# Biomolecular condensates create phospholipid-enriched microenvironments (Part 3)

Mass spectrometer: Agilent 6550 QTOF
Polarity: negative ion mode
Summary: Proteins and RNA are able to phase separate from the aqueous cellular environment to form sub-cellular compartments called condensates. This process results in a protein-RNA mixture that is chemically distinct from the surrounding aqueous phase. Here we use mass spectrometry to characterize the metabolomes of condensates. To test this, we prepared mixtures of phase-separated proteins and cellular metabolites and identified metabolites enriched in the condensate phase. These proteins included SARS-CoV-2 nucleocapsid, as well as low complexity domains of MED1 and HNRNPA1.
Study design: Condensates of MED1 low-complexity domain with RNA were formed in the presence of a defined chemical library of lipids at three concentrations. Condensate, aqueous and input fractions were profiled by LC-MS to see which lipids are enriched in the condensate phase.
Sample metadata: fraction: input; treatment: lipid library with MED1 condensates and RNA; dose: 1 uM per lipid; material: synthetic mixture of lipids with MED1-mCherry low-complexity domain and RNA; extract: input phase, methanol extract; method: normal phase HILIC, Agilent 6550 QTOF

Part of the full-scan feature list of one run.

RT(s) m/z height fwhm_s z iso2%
771 289.282 5.6e4 11 - -
783 289.276 5.2e4 7 - -
790 333.039 4.7e4 303 - -
811 340.000 4.2e4 277 - -
816 289.273 5.6e4 21 - -
831 289.279 5.5e4 11 - -
843 289.274 5.6e4 19 - -
859 289.283 5.6e4 8 - -
861 389.050 8.7e4 262 - -
885 289.284 5.7e4 8 - -
912 473.034 6.8e4 272 - -
915 491.045 4.7e4 230 - -
928 292.156 2.4e5 20 - -
957 315.042 3.1e5 276 - -
961 288.950 4.4e4 263 - -
971 289.277 5.7e4 6 - -
976 194.906 8.5e4 231 - -
985 605.155 4.7e4 47 - -
990 380.906 6.3e4 150 - -
998 336.899 7.8e4 180 - -
1004 350.914 6.2e4 158 - -
1008 258.921 5.7e4 177 - -
1020 273.073 1.1e5 355 - -
1020 262.068 6.0e4 343 - -
1028 305.100 6.6e6 147 1 2
1030 290.100 1.8e5 41 - -
1040 343.996 6.7e6 21 1 2
1040 342.000 3.6e5 22 1 -
1042 319.115 1.7e5 31 1 -
1046 171.067 2.3e5 32 - -
1049 208.935 5.7e4 18 - -
1050 483.136 1.1e5 18 1 14
1050 103.004 4.3e4 22 - -
1051 117.019 2.2e5 22 1 -
1054 61.988 6.8e4 32 - -
1075 357.029 8.5e4 109 - -
1079 76.970 5.0e4 141 - -
1082 176.984 4.4e4 100 - -
1084 335.047 1.6e5 180 - -
1085 141.017 4.4e6 83 1 -
1085 223.020 3.3e5 70 1 -
1085 305.024 2.2e5 66 - -
1085 387.026 7.9e4 52 - -
1085 123.012 4.3e4 164 - -
1096 239.129 5.8e4 109 - -
1114 117.019 2.4e5 29 1 -
1115 173.958 6.0e4 127 - -
1116 200.989 9.8e4 118 - -
1116 169.018 9.2e4 546 - -
1117 186.974 4.2e5 112 - -
1117 174.955 5.6e4 120 - -
1117 187.974 4.6e4 113 - -
1117 168.964 4.4e4 115 - -
1118 154.949 1.0e5 138 - -
1118 103.004 5.0e4 29 - -
1118 467.140 4.3e4 24 1 16
1119 327.081 7.8e4 173 - -
1120 172.958 5.5e5 136 - -
1120 483.136 1.3e5 25 1 15
1120 185.082 9.1e4 54 - -
1120 208.935 6.8e4 23 - -
1120 232.979 5.5e4 109 - -
1121 94.981 2.4e5 182 - -
1121 108.996 2.0e5 148 - -
1122 171.067 2.7e5 50 1 -
1122 188.973 4.3e4 113 - -
1126 405.159 4.6e4 54 - -
1131 319.115 2.5e5 59 1 -
1132 313.065 3.3e5 174 - -
1133 315.042 4.0e5 345 1 -
1144 145.039 2.9e5 174 - -
1152 145.540 4.2e4 149 - -
1153 262.068 6.2e4 180 - -
1156 123.044 5.6e4 158 - -
1159 194.906 7.5e4 374 - -
1184 289.280 4.2e4 14 - -
1197 293.089 5.5e5 216 - -
1202 289.270 4.2e4 8 - -
1203 291.086 2.2e7 234 - -
1206 351.050 4.5e4 168 - -
1207 292.087 3.2e6 212 - -
1211 247.094 7.5e4 219 - -
1215 289.268 4.2e4 9 - -
1216 294.091 5.2e4 217 - -
1230 292.156 1.8e5 9 - -
1239 289.277 4.1e4 6 - -
1267 155.002 3.6e5 649 - -
1267 292.156 1.7e5 13 - -
1313 343.996 1.7e6 197 1 -
1315 342.000 1.0e5 202 - -
1320 345.999 4.4e4 200 - -
1361 233.925 4.5e4 271 - -
1365 337.898 9.2e4 228 - -
1370 336.899 4.0e5 231 - -
1370 272.937 1.7e5 244 - -
1370 286.954 4.6e4 233 - -
1370 439.876 7.2e4 169 - -
1372 232.925 2.8e5 268 - -
1372 292.892 1.2e5 253 - -
1372 485.880 9.7e4 150 - -
1372 338.897 6.4e4 229 - -
1372 562.857 4.7e4 147 1 -
1373 316.944 5.8e4 166 - -
1373 259.921 4.9e4 227 - -
1374 380.906 4.4e5 172 - -
1374 441.873 5.0e4 177 - -
1374 589.853 4.7e4 135 - -
1375 379.909 2.1e5 163 - -
1375 483.883 1.7e5 151 - -
1375 382.904 8.0e4 155 1 -
1375 482.886 4.2e4 141 - -
1376 350.914 4.2e5 214 1 -
1376 587.856 8.4e4 140 - -
1376 544.847 5.4e4 165 - -
1377 246.940 1.2e5 267 - -
1377 498.895 6.2e4 116 - -
1378 484.880 2.8e5 136 - -
1378 258.922 2.5e5 243 - -
1378 394.921 1.9e5 151 1 -
1378 381.906 1.2e5 159 - -
1378 588.854 1.0e5 150 - -
1378 349.918 1.0e5 202 - -
1378 364.930 9.6e4 201 - -
1378 310.902 8.8e4 229 - -
1378 393.925 8.8e4 147 - -
1378 276.932 5.9e4 241 - -
1378 292.946 5.4e4 192 - -
1378 260.919 4.6e4 246 - -
1378 692.828 4.5e4 123 - -
1378 454.888 4.4e4 154 - -
1378 405.158 4.2e4 186 - -
1378 497.898 4.0e4 109 - -
1379 352.912 7.2e4 209 - -
1379 290.948 4.2e4 214 - -
1379 408.937 4.1e4 154 - -
1380 335.902 9.7e4 229 - -
1380 257.925 6.1e4 235 - -
1382 440.873 1.5e5 171 - -
1382 302.929 7.7e4 168 - -
1382 486.878 6.0e4 142 - -
1391 487.050 7.9e4 262 - -
1392 340.000 6.5e4 154 - -
1395 505.060 5.8e4 231 - -
1412 290.100 2.7e5 199 - -
1415 307.104 3.8e5 213 - -
1419 305.100 1.7e7 224 1 -
1419 273.073 1.5e5 362 - -
1420 308.107 4.2e4 129 - -
1428 611.205 9.7e4 109 1 -
1471 247.094 4.0e4 94 - -
1481 291.085 1.3e7 94 1 2
1489 138.988 6.8e4 533 - -
1515 153.004 7.4e4 222 - -
1531 141.017 4.6e5 51 - -
1552 156.991 4.5e5 5 1 8
1552 329.039 1.5e5 7 1 10
1552 343.054 9.2e4 6 - -
1552 251.093 5.0e4 15 1 -
